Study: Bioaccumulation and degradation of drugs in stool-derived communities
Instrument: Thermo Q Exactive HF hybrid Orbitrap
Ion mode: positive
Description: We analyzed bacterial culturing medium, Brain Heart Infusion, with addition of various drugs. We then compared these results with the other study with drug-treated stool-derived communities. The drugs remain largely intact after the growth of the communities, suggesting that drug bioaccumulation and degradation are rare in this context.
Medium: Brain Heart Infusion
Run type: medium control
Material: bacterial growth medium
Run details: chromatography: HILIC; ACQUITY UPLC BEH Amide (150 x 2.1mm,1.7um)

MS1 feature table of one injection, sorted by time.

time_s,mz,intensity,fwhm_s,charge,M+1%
156,195.0241,3.5e5,4,-,-
156,306.0017,3.1e5,2,-,-
156,97.0764,3.0e5,2,-,-
156,306.1547,2.9e5,2,-,-
156,116.1072,2.9e5,11,-,-
156,210.1126,2.2e5,2,-,-
156,139.0979,1.8e5,4,-,-
156,231.1452,2.1e6,2,1,10
156,88.1125,2.0e6,55,-,-
156,227.1390,1.0e6,3,-,-
156,163.0477,1.0e6,4,-,-
156,190.1185,9.2e5,3,-,-
156,290.1708,6.3e5,2,-,-
156,234.0850,5.1e5,2,-,-
156,133.9826,3.9e5,2,-,-
156,220.0606,3.2e5,2,-,-
156,69.2716,2.9e5,2,-,-
156,305.1704,2.2e5,2,-,-
156,69.2727,2.0e5,2,-,-
156,304.8942,1.8e5,2,-,-
157,186.0737,1.8e6,2,-,-
157,142.0630,1.2e6,2,-,-
157,233.0632,1.2e6,2,-,-
157,263.0738,1.0e6,3,-,-
157,272.1340,7.4e5,2,-,-
157,156.0929,5.2e5,2,-,-
157,420.1654,4.3e5,2,-,-
157,96.0685,4.2e5,2,-,-
157,255.1075,3.7e5,2,-,-
157,531.1901,3.3e5,2,-,-
157,178.0087,2.8e5,3,-,-
157,292.2020,1.9e5,2,-,-
157,217.0684,1.3e6,2,-,-
157,231.1703,9.9e5,2,-,-
157,190.1437,6.0e5,2,-,-
157,195.1058,2.7e5,2,-,-
157,171.1856,2.2e5,2,-,-
157,248.9959,2.2e5,2,-,-
157,99.0556,1.8e5,2,-,-
158,122.0813,2.5e6,2,1,4
158,208.1180,1.6e6,5,1,9
158,181.0083,1.5e6,3,-,-
158,190.1074,1.0e6,3,1,11
158,149.0322,9.6e5,2,-,-
158,187.1077,4.0e5,3,-,-
158,243.0952,3.4e5,2,-,-
158,280.0461,3.3e5,2,-,-
158,339.0276,3.1e5,2,-,-
158,81.0452,2.1e6,2,1,6
158,247.1402,2.1e6,2,1,11
158,96.0447,5.5e5,4,-,-
158,258.0644,5.4e5,2,-,-
158,277.1660,3.7e5,2,-,-
158,316.0405,3.1e5,2,-,-
158,128.0475,3.0e5,2,-,-
158,215.1022,2.8e5,3,-,-
158,238.1285,2.4e5,4,-,-
158,240.0537,2.3e5,2,-,-
158,182.6573,2.2e5,2,-,-
158,212.0643,2.1e5,2,-,-
158,302.0281,1.9e5,2,-,-
158,207.1238,1.8e5,3,-,-
159,261.1446,1.2e6,2,-,-
159,259.1653,9.0e5,2,-,-
159,228.0978,8.4e5,2,-,-
159,185.0921,5.9e5,5,-,-
159,286.0922,4.8e5,2,-,-
159,277.1184,4.5e5,2,-,-
159,245.0745,3.4e5,2,-,-
159,330.1182,2.9e5,2,-,-
159,145.0972,2.4e5,2,-,-
159,169.0972,2.4e5,2,-,-
159,246.1561,2.0e5,2,-,-
159,256.0812,1.9e5,2,-,-
159,366.1184,1.7e5,3,-,-
159,196.1181,2.5e5,3,-,-
159,316.0850,2.1e5,2,-,-
159,211.1053,2.5e6,2,-,-
159,218.1266,1.1e6,3,-,-
159,321.0815,6.3e5,2,-,-
159,154.0586,5.5e5,2,-,-
159,227.0792,5.5e5,2,-,-
159,166.1074,3.9e5,2,-,-
159,208.0638,3.8e5,2,-,-
159,241.1160,3.6e5,2,-,-
159,293.1707,3.3e5,5,-,-
159,126.0915,2.6e5,3,-,-
159,72.0449,2.4e5,3,-,-
159,278.0858,2.2e5,2,-,-
160,133.0739,1.1e6,2,-,-
160,135.0957,1.0e6,2,-,-
160,343.0637,7.5e5,3,1,14
160,320.1927,6.8e5,2,-,-
160,263.1462,6.8e5,2,-,-
160,84.0812,6.2e5,3,-,-
160,158.0812,2.7e5,6,-,-
160,295.1288,1.7e5,2,-,-
160,300.1077,8.9e5,2,-,-
160,225.0346,8.8e5,3,-,-
160,405.0979,8.7e5,2,-,-
160,349.1105,6.4e5,3,-,-
160,250.1286,5.2e5,3,-,-
160,196.0968,4.8e5,3,-,-
160,437.0351,4.0e5,2,-,-
160,236.1030,2.9e5,2,-,-
160,314.1237,2.5e5,2,-,-
160,305.0977,2.4e5,2,-,-
160,177.0999,2.3e5,2,-,-
160,144.0767,2.3e5,2,-,-
160,327.0796,2.2e5,3,-,-
160,200.1029,2.2e5,3,-,-
160,281.0742,2.1e5,2,-,-
161,335.0948,1.8e6,2,1,10
161,203.0526,1.7e6,2,-,-
161,294.1005,1.5e6,2,1,10
161,162.0761,1.3e6,2,-,-
161,125.0711,1.1e6,27,-,-
161,110.0715,1.1e6,2,-,-
161,316.1027,8.3e5,3,-,-
161,296.1241,7.8e5,2,-,-
161,172.0737,5.5e5,2,-,-
161,415.0534,5.3e5,2,-,-
161,153.1022,5.2e5,3,-,-
161,156.0768,5.1e5,2,-,-
161,427.0797,4.1e5,2,-,-
161,203.1026,4.1e5,2,-,-
161,342.1186,3.4e5,3,-,-
161,199.0846,3.4e5,2,-,-
161,220.0693,3.3e5,2,-,-
161,114.0552,3.2e5,6,-,-
161,292.1389,3.2e5,2,-,-
161,430.2071,3.1e5,2,-,-
161,252.0979,2.9e5,7,-,-
161,239.1024,2.8e5,2,-,-
161,130.0976,2.5e5,3,-,-
161,199.1077,2.5e5,2,-,-
161,64.7724,2.4e5,2,-,-
161,296.1605,2.3e5,2,-,-
161,216.1453,2.2e5,2,-,-
161,281.1133,2.1e5,2,-,-
161,204.0867,1.8e5,4,-,-
161,186.0099,1.3e6,2,-,-
161,434.1445,8.9e5,2,1,25
161,205.1911,3.9e5,2,-,-
161,233.1495,3.8e5,3,-,-
161,223.0206,3.7e5,2,-,-
161,370.1544,3.0e5,3,-,-
161,266.1863,2.7e5,3,-,-
161,119.0583,1.4e6,3,-,-
161,231.1339,9.0e5,3,1,11
161,101.0349,8.7e5,3,-,-
161,266.1598,8.7e5,3,-,-
161,317.1821,5.7e5,2,-,-
161,280.1391,4.9e5,2,-,-
161,244.1293,4.9e5,2,-,-
161,188.0068,4.7e5,2,-,-
161,375.1512,2.9e5,2,-,-
161,145.1335,2.6e5,2,-,-
161,274.1398,2.5e5,3,-,-
161,156.0171,2.1e5,2,-,-
161,238.1648,2.0e5,11,-,-
162,140.0431,2.4e6,2,-,-
162,279.6862,2.1e6,3,2,46
162,235.1149,1.8e6,2,-,-
162,289.1757,7.9e5,4,1,17
162,242.1248,5.0e5,3,-,-
162,100.0508,3.4e5,3,-,-
162,129.4779,2.5e5,2,-,-
162,128.6554,2.4e5,2,-,-
162,201.1233,2.2e5,3,-,-
162,407.1651,2.1e6,2,-,-
162,257.1245,1.4e6,2,-,-
162,246.1198,1.4e6,2,-,-
162,247.1652,1.2e6,2,-,-
162,151.0478,1.1e6,2,-,-
162,396.1604,7.2e5,2,-,-
162,159.0764,7.2e5,2,-,-
162,178.1074,6.1e5,8,-,-
162,369.2134,6.1e5,3,-,-
162,303.1661,5.5e5,2,-,-
162,513.2140,4.7e5,2,-,-
163,512.2090,5.6e5,2,-,-
163,203.1139,3.4e5,3,-,-
163,455.1871,2.9e5,2,-,-
163,344.1556,2.2e5,2,-,-
163,107.0607,2.1e5,2,-,-
163,102.0553,1.2e6,3,-,-
163,367.1501,1.1e6,2,1,14
163,357.2131,6.7e5,3,-,-
163,74.0605,5.8e5,3,-,-
163,608.2811,3.0e5,2,-,-
163,389.1318,2.4e5,2,-,-
163,237.0346,1.8e5,2,-,-
163,92.0373,1.7e5,24,-,-
163,289.1396,1.7e5,7,-,-
163,353.1341,1.7e5,2,-,-
164,397.1830,9.5e5,2,-,-
164,104.1585,3.5e5,3,-,-
164,307.1499,3.3e5,3,-,-
164,330.1395,3.0e5,2,-,-
